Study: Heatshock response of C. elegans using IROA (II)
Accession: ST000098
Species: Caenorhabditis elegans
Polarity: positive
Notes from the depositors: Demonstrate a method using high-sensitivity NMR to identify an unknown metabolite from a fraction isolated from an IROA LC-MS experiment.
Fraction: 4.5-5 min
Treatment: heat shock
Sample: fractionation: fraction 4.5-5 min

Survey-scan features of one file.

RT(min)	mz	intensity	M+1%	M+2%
10.05	230.2479	1.1e6	14	-
10.06	83.0604	4.4e6	-	-
10.06	74.0965	5.1e6	-	-
10.07	401.0470	1.1e6	14	-
10.07	423.0289	4.2e5	13	-
10.08	362.3264	4.4e5	-	-
10.19	83.0605	4.2e6	-	-
10.21	83.0604	4.3e6	-	-
10.21	393.3087	9.8e5	20	-
10.21	371.3268	6.9e5	24	-
10.27	501.2807	4.9e5	-	-
10.27	500.2774	4.3e5	-	-
10.27	83.0605	4.2e6	-	-
10.38	74.0964	4.1e6	-	-
10.39	473.2646	5.3e6	28	4
10.39	453.1674	2.9e6	25	5
10.39	502.2794	8.0e5	26	-
10.39	530.3114	5.7e5	37	-
10.39	474.2850	5.1e5	26	-
10.39	281.1383	4.9e5	16	-
10.39	135.0804	4.1e5	10	-
10.39	119.0855	9.5e5	11	-
10.51	74.0965	3.6e6	-	-
10.51	348.3261	2.1e6	24	3
10.54	250.1186	3.7e6	12	-
10.55	198.1853	1.1e6	13	-
10.59	83.0604	4.7e6	-	-
10.59	74.0965	3.3e6	-	-
10.68	167.0129	4.6e6	-	-
10.68	74.0965	3.6e6	-	-
10.71	201.1992	1.2e6	-	-
10.74	200.1932	1.6e6	12	-
10.74	200.1250	9.1e5	-	-
10.74	212.1182	5.3e5	-	-
10.74	117.1104	4.9e5	-	-
10.80	499.3629	4.3e5	-	-
10.80	478.2931	7.2e5	-	-
10.83	479.2964	7.3e5	-	-
10.90	170.0965	5.1e5	-	-
10.91	200.1932	4.4e5	-	-
10.96	337.1046	5.9e5	19	-
10.98	88.0758	5.7e6	-	-
11.05	167.0129	2.4e6	-	-
11.05	371.2405	2.9e6	20	3
11.08	103.0755	2.5e6	5	-
11.08	198.1855	5.5e5	14	10
11.08	163.1328	4.2e5	-	-
11.08	359.2403	4.2e6	19	3
11.08	382.3165	3.7e6	21	3
11.08	395.3119	1.2e6	22	-
11.08	175.1331	1.2e6	10	-
11.08	467.2966	4.7e5	-	-
11.08	466.2932	4.5e5	-	-
11.11	88.0758	5.6e6	-	-
11.17	88.0758	4.5e6	-	-
11.17	384.2956	8.0e5	20	-
11.22	103.0754	1.0e6	6	-
11.22	175.1330	4.1e5	-	-
11.23	338.2901	4.2e5	-	-
11.29	219.1955	3.7e6	14	-
11.29	236.2220	2.1e6	14	-
11.34	103.0754	4.8e5	-	-
11.35	266.2326	6.3e5	11	-
11.35	304.2999	5.6e5	27	-
11.43	88.0757	4.9e6	-	-
11.43	616.4633	5.4e5	38	9
11.45	572.4370	1.0e6	31	-
11.48	399.3582	6.6e5	24	-
11.48	421.3401	4.1e5	25	-
11.50	529.4143	5.8e5	-	-
11.51	485.3879	9.8e5	-	-
11.54	88.0757	4.6e6	-	-
11.54	484.3845	3.6e6	-	-
11.54	528.4107	1.9e6	-	-
11.55	379.3053	5.4e5	20	-
11.56	401.2874	8.0e5	22	-
11.57	352.3057	5.3e6	21	3
11.57	335.2791	1.8e6	19	-
11.57	357.2611	5.9e5	22	-
11.58	482.3152	4.5e6	37	17
11.58	523.3608	6.4e5	-	-
11.58	524.3641	5.7e5	-	-
11.58	501.3788	4.0e6	-	-
11.58	502.3822	3.8e6	-	-
11.58	500.3756	3.1e6	-	-
11.58	503.3855	2.5e6	3	-
11.58	499.3722	2.1e6	-	-
11.58	498.3689	1.2e6	-	-
11.58	503.2938	1.2e6	51	21
11.58	502.2904	1.2e6	-	-
11.58	487.3320	6.5e5	-	-
11.58	497.3656	6.5e5	-	-
11.58	485.3253	6.2e5	-	-
11.58	486.3287	5.1e5	-	-
11.58	489.3390	5.1e5	-	-
11.58	488.3354	4.7e5	-	-
11.58	522.3576	4.3e5	-	-
11.63	460.2944	4.4e5	21	-
11.68	572.4370	5.1e5	-	-
11.69	267.1720	2.6e6	13	-
11.73	528.4110	9.4e5	29	6
11.76	484.3845	1.8e6	27	5
11.76	88.0757	4.6e6	-	-
11.77	255.2430	1.0e6	15	-
11.79	440.3582	3.0e6	25	4
11.79	396.3320	3.7e6	21	3
11.81	335.2791	9.6e5	19	-
11.82	352.3057	2.8e6	20	-
11.84	88.0757	4.3e6	-	-
11.88	88.0758	3.9e6	-	-
11.95	311.1641	4.9e5	23	-
11.98	88.0757	4.5e6	-	-
12.03	88.0757	4.1e6	-	-
12.06	351.3370	6.9e5	24	-
12.06	656.5310	5.2e5	36	-
12.07	294.2064	9.9e5	20	-
12.16	88.0757	4.0e6	-	-
12.23	399.2506	4.1e6	20	3
12.23	457.3037	4.5e5	22	-
12.34	410.3477	5.1e5	27	-
12.34	366.3215	4.7e5	20	-
12.37	402.3578	9.3e5	24	-
12.44	612.5048	9.8e5	-	-
12.62	279.1591	1.4e6	19	-
12.62	149.0234	9.3e5	9	-
12.62	205.0860	5.3e5	13	-
12.63	95.0604	6.4e5	6	-
12.71	568.4786	1.3e6	33	-
12.71	270.2791	4.7e5	19	-
12.77	556.4422	4.2e5	33	-
12.81	512.4160	8.4e5	27	6
12.84	468.3897	1.6e6	27	4
12.88	424.3633	2.5e6	25	4
12.88	284.3311	1.1e6	21	-
12.90	380.3371	3.2e6	-	-
12.91	363.3104	7.4e5	-	-
12.91	770.5985	4.2e5	-	-
12.92	381.3406	6.7e5	15	-
12.93	336.3108	4.9e5	-	-
12.96	628.4998	4.7e5	36	-
13.00	546.4003	4.2e5	31	-
13.00	524.4523	1.7e6	31	6
13.05	840.7879	7.9e5	-	-
13.05	502.3736	4.1e5	30	-
13.12	584.4735	8.6e5	30	7
13.21	726.5729	6.0e5	45	-
13.24	481.4294	5.8e5	-	-
13.26	540.4473	1.2e6	29	-
13.28	480.4261	1.9e6	-	-
13.29	746.5685	6.5e5	-	-
13.38	497.4244	5.0e5	-	-
13.38	270.2791	3.1e6	21	2
13.40	496.4209	1.6e6	-	-
13.42	614.4841	6.9e5	32	-
13.43	803.6638	1.4e6	-	-
13.47	420.3320	3.3e6	23	4
13.49	171.1380	5.1e5	12	-
13.49	425.2874	8.1e5	-	-
13.50	452.3946	2.1e6	27	4
13.50	436.3998	1.9e6	26	-
13.50	570.4578	1.2e6	31	7
13.50	845.8050	7.1e5	-	-
13.56	526.4315	2.0e6	30	6
13.57	375.3468	4.2e5	-	-
13.59	843.7981	1.1e6	-	-
13.59	844.8015	1.0e6	-	-
13.59	838.7817	4.9e5	-	-
13.59	846.8086	4.6e5	-	-
13.59	393.3769	4.1e5	19	-
13.59	682.5466	9.8e5	39	10
13.60	482.4052	3.7e6	27	-
13.60	408.3684	2.2e6	24	3
13.60	392.3734	1.6e6	-	-
13.64	364.3420	1.6e6	23	-
13.65	347.3155	5.3e5	-	-
13.69	403.2326	1.3e6	23	4
13.69	425.2145	7.8e5	22	-
13.69	443.3343	6.5e5	31	-
13.69	399.3081	1.0e6	24	-
13.69	841.7913	9.2e5	-	-
13.70	377.3260	1.9e6	-	-
13.70	807.6773	1.1e6	-	-
13.70	839.7847	6.0e5	-	-
13.71	81.0448	2.3e6	-	-
13.71	333.2998	9.8e5	23	-
13.72	350.3265	2.6e6	-	-
13.72	804.6672	2.5e6	-	-
13.72	806.6739	2.0e6	-	-
13.72	395.3562	2.0e6	-	-
13.72	788.6727	7.7e5	-	-
13.72	749.5796	6.5e5	-	-
13.72	790.6802	5.5e5	-	-
13.72	770.7093	4.5e5	35	-
13.72	378.3296	4.3e5	-	-
13.72	82.0526	5.9e5	-	-
13.72	808.6803	4.7e5	-	-
13.74	805.6705	2.7e6	-	-
13.74	842.7947	1.1e6	-	-
13.74	766.6954	1.1e6	-	-
13.74	768.7023	1.0e6	-	-
13.74	789.6766	8.0e5	-	-
13.74	764.6884	6.8e5	-	-
13.74	776.6391	5.7e5	-	-
13.74	351.3299	5.7e5	13	-
13.74	783.6926	4.4e5	-	-
13.77	748.5762	1.1e6	-	-
13.77	775.6393	5.2e5	-	-
13.77	747.5727	1.1e6	-	-
13.79	88.0757	3.9e6	-	-
13.79	424.3633	5.1e5	26	-
13.84	336.3108	6.8e5	22	-
13.84	380.3371	5.9e5	26	-
13.84	355.2808	4.6e5	-	-
13.93	639.5239	5.3e5	-	-
13.94	638.5204	1.4e6	-	-
13.98	731.5780	2.2e6	-	-
13.98	765.6919	8.7e5	-	-
13.98	730.5743	1.3e6	-	-
14.05	769.7058	7.5e5	-	-
14.16	767.6989	1.1e6	-	-
14.16	733.5850	1.4e6	-	-
14.16	763.6851	4.6e5	-	-
14.22	732.5815	2.1e6	-	-
14.22	594.4942	1.7e6	-	-
14.22	734.5886	7.4e5	-	-
14.27	595.4976	5.8e5	25	-
14.30	74.0965	2.9e6	-	-
14.31	88.0758	3.8e6	-	-
14.32	132.0033	5.0e5	-	-
14.34	88.0757	5.1e6	-	-
14.34	74.0965	3.5e6	5	-
14.34	90.9767	3.0e6	-	-
14.34	226.9515	1.7e6	3	-
14.34	238.1662	1.4e6	13	-
14.36	158.9641	8.1e5	-	-
14.38	102.0338	1.5e6	-	-
14.39	104.1070	1.5e6	-	-
14.39	140.0683	1.3e6	6	-
14.39	109.1239	1.2e6	-	-
14.39	108.1205	6.5e5	-	-
14.39	124.0870	5.0e6	-	-
14.39	102.1278	1.5e6	-	-
14.39	73.0761	7.8e5	-	-
14.39	261.9611	5.6e5	-	-
14.40	81.5204	4.9e6	-	-
14.40	84.9595	1.8e6	-	-
14.40	125.0710	1.3e6	6	-
14.40	88.1121	8.1e5	-	-
14.40	116.1434	7.4e5	-	-
14.40	130.0975	4.6e5	-	-
14.40	192.0618	5.0e6	4	14
14.40	110.0086	1.1e6	15	17
14.40	167.0041	8.7e5	-	-
14.40	193.0624	5.6e5	-	-
14.40	72.0809	4.7e5	-	-
14.41	152.0361	2.6e6	11	8
14.41	235.0002	1.8e6	-	-
14.41	307.9539	1.7e6	-	-
14.41	165.0511	8.7e5	13	18
14.41	254.9939	7.3e5	17	19
14.41	169.0459	6.5e5	-	-
14.41	114.5584	5.4e5	-	-
14.41	89.1074	4.7e5	-	-
14.41	102.5325	9.7e5	-	-
14.41	94.5455	7.5e5	-	-
14.41	164.0669	6.6e5	-	-
14.41	247.1666	5.6e5	24	-
14.42	94.0451	5.3e6	-	-
14.42	239.9665	2.4e6	13	18
14.42	169.0166	1.0e6	-	-
14.42	410.9512	1.0e6	-	-
14.42	123.0404	9.8e5	-	-
14.42	194.9771	8.6e5	-	-
14.42	499.8826	5.9e5	-	-
14.42	343.9253	5.2e5	-	-
14.42	437.9122	5.1e5	-	-
14.42	94.5468	4.3e5	-	-
14.42	369.9245	1.4e6	23	16
14.42	95.0439	7.5e5	-	-
14.42	112.9784	5.3e5	-	-
14.42	300.9156	4.2e5	-	-
14.43	273.9546	2.8e6	7	-
14.43	453.8896	1.9e6	-	-
14.43	269.9597	1.5e6	10	-
14.43	70.0125	5.0e5	-	-
14.43	226.0499	4.5e5	-	-
14.43	227.0701	4.4e5	-	-
14.43	140.9165	4.3e5	-	-
14.43	320.9228	4.1e5	-	-
14.44	426.9288	5.4e6	11	-
14.44	300.9635	2.1e6	-	-
14.44	310.9862	1.7e6	13	-
14.44	123.0457	1.2e6	-	-
14.44	427.8906	7.7e5	-	-
14.44	337.9472	7.0e5	-	-
14.44	406.4154	6.1e5	-	-
14.44	282.9050	5.3e6	-	-
14.44	185.0234	5.2e6	6	-
14.44	214.9171	4.2e6	-	-
14.44	84.9595	3.4e6	-	-
14.44	154.0050	2.6e6	-	-
14.44	359.9028	2.4e6	-	-
14.44	515.8603	2.3e6	11	-
14.44	168.0101	2.0e6	-	-
14.44	102.5326	1.8e6	-	-
14.44	105.0424	1.8e6	-	-
14.44	344.8753	1.6e6	-	-
14.44	212.0322	1.5e6	9	-
14.44	341.4363	1.4e6	22	-
14.44	412.8629	1.4e6	-	-
14.44	140.0018	1.3e6	-	-
14.44	474.8333	1.3e6	-	-
14.44	222.0550	1.1e6	-	-
14.44	399.9178	9.4e5	-	-
14.44	186.0186	8.7e5	-	-
14.44	489.8611	7.8e5	-	-
14.44	209.0366	7.6e5	-	-
14.44	448.8342	6.6e5	-	-
14.44	175.0027	6.3e5	-	-
14.44	123.5451	5.3e5	-	-
14.44	480.8506	5.2e5	-	-
14.44	186.0440	5.2e5	-	-
14.44	276.4574	5.1e5	-	-
14.44	213.0183	5.0e5	-	-
14.44	542.8207	4.8e5	-	-
14.44	440.9444	4.1e5	-	-
14.44	155.5046	4.1e5	-	-
14.44	153.0634	4.1e5	-	-
14.45	104.0303	2.7e6	-	-
14.45	147.9310	1.8e6	-	-
14.45	259.9370	1.4e6	-	-
14.45	129.9791	1.4e6	-	-
14.45	180.0445	1.3e6	-	-
14.45	191.9605	5.4e5	-	-
14.45	318.8759	5.1e5	-	-
14.45	143.0604	5.0e5	-	-
14.45	645.8181	4.9e5	-	-
14.45	327.9240	4.1e5	-	-
14.45	99.5312	1.0e6	-	-
14.45	82.0222	9.2e5	-	-
14.46	97.9914	2.6e6	-	-
14.46	111.5408	1.4e6	-	-
14.46	400.9298	1.1e6	-	-
14.46	195.0317	9.9e5	-	-
14.46	103.0318	9.2e5	-	-
14.46	189.9610	6.2e5	-	-
14.46	389.8949	6.1e5	-	-
14.46	91.0276	5.9e5	-	-
14.46	113.0356	4.5e5	-	-
14.46	350.8925	1.8e6	-	-
14.46	386.8636	6.8e5	-	-
14.46	132.0626	6.0e5	-	-
14.46	442.9012	4.5e5	-	-
14.46	140.0213	4.4e5	-	-
14.46	103.0372	4.1e5	-	-
14.47	149.9307	1.6e6	-	-
14.47	167.0713	9.1e5	-	-
14.47	197.9666	5.0e5	-	-
14.47	166.0975	4.9e5	-	-
14.47	102.0618	4.6e5	-	-
14.47	401.8744	7.7e5	-	-
14.48	185.9835	1.2e6	-	-
14.48	111.5192	6.9e5	-	-
14.48	89.5067	7.0e5	-	-
14.49	324.9342	8.3e5	-	-
14.49	167.0392	6.3e5	-	-
14.50	110.5217	5.4e5	-	-
14.51	279.9107	8.4e5	-	-
14.51	314.9433	7.1e5	-	-
14.51	347.8981	4.5e5	-	-
14.51	283.9070	4.4e5	-	-
14.52	320.9372	1.6e6	-	-
14.52	89.5067	8.7e5	-	-
14.52	281.9076	5.5e5	-	-
14.52	322.9341	8.4e5	-	-
14.52	167.0060	6.8e5	-	-
14.53	181.9882	1.7e6	-	-
14.54	194.9750	4.1e6	-	-
14.54	226.0120	1.0e6	-	-
14.54	151.9496	6.9e5	-	-
14.54	139.9879	6.8e5	-	-
14.54	109.5217	6.5e5	-	-
14.54	228.0074	4.5e5	-	-
14.55	186.9810	1.2e6	-	-
14.55	184.9856	2.9e6	-	-
14.56	89.5067	1.1e6	-	-
14.58	197.0008	1.0e6	-	-
14.58	167.0060	4.7e5	-	-
14.64	146.1652	3.9e6	-	-
14.64	147.1685	1.0e6	-	-
14.65	153.1887	2.2e6	-	-
14.66	152.1853	9.6e5	-	-
14.67	81.5205	5.0e6	-	-
14.70	215.1104	4.1e5	-	-
14.71	89.5067	2.1e6	-	-
14.71	208.0870	7.4e5	-	-
14.73	81.5205	5.6e6	-	-
14.88	110.5218	2.3e6	-	-
14.89	81.5183	4.9e5	-	-
14.96	110.5217	2.5e6	-	-
